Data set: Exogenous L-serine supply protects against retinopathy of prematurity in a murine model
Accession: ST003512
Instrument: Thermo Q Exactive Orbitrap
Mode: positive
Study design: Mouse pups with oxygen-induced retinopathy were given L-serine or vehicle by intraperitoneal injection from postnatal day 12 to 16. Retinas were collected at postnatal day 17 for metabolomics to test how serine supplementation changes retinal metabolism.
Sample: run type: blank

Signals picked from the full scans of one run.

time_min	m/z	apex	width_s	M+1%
2.75	776.2294	1.1e4	9	-
2.77	91.0506	4.9e4	5	-
2.77	155.0923	4.6e4	7	-
2.77	131.0813	4.4e4	4	-
2.77	103.0868	3.9e4	5	-
2.77	144.0764	3.7e4	5	-
2.77	89.0350	3.4e4	11	-
2.77	101.0348	3.3e4	15	-
2.77	142.0973	3.3e4	5	-
2.80	149.0444	1.7e4	11	-
2.80	332.0547	1.2e4	5	-
2.80	202.1794	1.1e4	162	-
2.80	267.1079	9.7e3	161	-
2.82	310.0409	4.9e4	14	-
2.82	355.0688	4.4e4	17	-
2.82	344.0749	4.4e4	11	-
2.82	316.0437	3.4e4	13	-
2.82	409.1824	2.6e4	11	-
2.82	423.0550	2.4e4	11	-
2.82	330.0593	2.2e4	8	-
2.82	139.1227	1.1e4	133	-
2.84	329.1712	4.5e4	7	-
2.84	361.2208	3.9e4	12	-
2.84	389.1105	3.7e4	13	-
2.84	431.0352	3.7e4	6	-
2.84	144.9507	3.2e4	9	-
2.84	190.0707	3.0e4	6	-
2.84	145.0139	3.0e4	13	-
2.84	391.0043	2.9e4	6	-
2.84	463.1289	2.6e4	6	-
2.84	267.0341	2.4e4	126	-
2.84	318.0390	1.9e4	8	-
2.84	167.0550	1.8e4	11	-
2.84	353.9349	1.6e4	13	-
2.84	371.0730	1.5e4	7	-
2.86	449.3475	5.0e4	12	-
2.86	299.2572	5.0e4	12	-
2.86	378.9922	4.7e4	10	-
2.86	380.9879	3.4e4	4	-
2.86	448.9017	3.0e4	7	-
2.86	387.9808	3.0e4	9	-
2.86	299.0784	2.8e4	7	-
2.86	298.0809	2.6e4	12	-
2.86	123.0845	2.2e4	6	-
2.86	337.9533	2.1e4	10	-
2.86	205.0854	1.8e4	9	-
2.86	128.1433	1.4e4	8	-
2.88	272.2000	4.3e4	9	-
2.88	250.9992	3.8e4	10	-
2.88	332.1184	3.0e4	7	-
2.88	446.9036	2.5e4	15	-
2.88	266.1378	2.4e4	6	-
2.88	225.0422	2.3e4	23	-
2.88	167.0334	2.3e4	7	-
2.91	302.0078	5.3e4	14	-
2.91	161.0238	4.4e4	7	-
2.91	187.0285	4.0e4	9	-
2.91	128.0811	3.5e4	14	-
2.91	253.2152	3.5e4	14	-
2.91	140.0104	3.3e4	15	-
2.91	157.2830	1.9e4	10	-
2.91	111.1170	1.7e4	19	-
2.91	316.2839	1.7e4	9	-
2.94	71.9907	5.4e4	8	-
2.94	261.9766	5.3e4	10	-
2.94	129.0498	5.3e4	8	-
2.94	282.0251	4.9e4	10	-
2.94	112.0758	4.9e4	10	-
2.94	622.9671	4.7e4	8	-
2.94	347.9498	4.5e4	9	-
2.94	340.9569	4.4e4	9	-
2.94	285.0176	4.1e4	7	-
2.94	295.2259	4.0e4	11	-
2.94	84.7701	4.0e4	12	-
2.94	151.0959	3.9e4	24	-
2.94	565.9018	3.8e4	8	-
2.94	624.9641	3.6e4	8	-
2.94	567.9004	3.6e4	9	-
2.94	252.9963	3.4e4	9	-
2.94	88.4716	3.2e4	8	-
2.94	297.2415	3.0e4	16	-
2.94	451.1637	3.0e4	8	-
2.94	78.3694	3.0e4	12	-
2.94	348.9370	2.9e4	8	-
2.94	393.1409	2.9e4	7	-
2.94	209.1894	2.8e4	10	-
2.94	376.1265	2.7e4	10	-
2.94	199.1686	2.6e4	23	-
2.94	100.6610	2.4e4	12	-
2.94	353.8883	2.4e4	14	-
2.94	137.1070	2.3e4	28	-
2.94	201.0508	2.2e4	15	-
2.94	462.2225	2.2e4	11	-
2.94	134.0160	2.2e4	8	-
2.94	466.1744	2.1e4	9	-
2.94	905.9557	2.0e4	8	-
2.94	157.1695	2.0e4	14	-
2.94	348.9006	1.9e4	14	-
2.94	279.6154	1.8e4	10	-
2.97	277.1272	5.3e4	8	-
